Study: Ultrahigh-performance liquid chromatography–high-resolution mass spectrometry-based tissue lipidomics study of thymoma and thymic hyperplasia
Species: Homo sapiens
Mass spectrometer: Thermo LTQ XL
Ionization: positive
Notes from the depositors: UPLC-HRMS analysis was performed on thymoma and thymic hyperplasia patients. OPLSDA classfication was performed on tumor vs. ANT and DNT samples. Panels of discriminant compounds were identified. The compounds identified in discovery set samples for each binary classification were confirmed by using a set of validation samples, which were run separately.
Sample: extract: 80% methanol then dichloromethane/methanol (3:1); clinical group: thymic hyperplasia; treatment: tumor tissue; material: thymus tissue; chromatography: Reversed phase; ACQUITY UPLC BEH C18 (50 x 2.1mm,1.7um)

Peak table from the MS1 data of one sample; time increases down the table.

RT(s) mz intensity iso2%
75 688.368 3.4e4 -
75 563.532 2.6e4 -
75 282.266 1.2e4 -
75 433.283 1.2e4 -
75 564.570 1.1e4 -
75 308.295 9.3e3 -
75 384.324 5.3e3 -
75 299.313 4.9e3 -
75 410.245 4.9e3 -
76 200.031 1.0e4 -
76 444.361 9.3e3 -
76 789.668 7.5e3 -
76 410.310 6.6e3 -
76 587.384 6.5e3 -
76 453.440 4.5e3 -
76 146.165 4.4e3 -
77 546.436 4.8e4 -
77 320.316 1.6e4 -
77 767.684 9.8e3 -
77 722.495 7.2e3 -
77 572.440 6.1e3 -
77 406.339 5.9e3 -
77 589.564 5.8e3 -
77 832.568 5.7e3 -
78 296.295 1.5e4 -
78 491.338 7.9e3 -
78 602.461 6.1e3 -
78 857.596 4.8e3 -
79 631.608 8.7e3 -
79 835.584 5.6e3 -
80 394.367 8.6e3 -
80 563.402 7.6e3 -
80 813.570 7.2e3 -
80 678.469 5.5e3 -
80 102.125 5.5e3 -
80 558.451 5.3e3 -
81 628.193 2.0e4 20
81 356.279 1.3e4 -
81 334.310 1.1e4 -
81 474.312 6.8e3 -
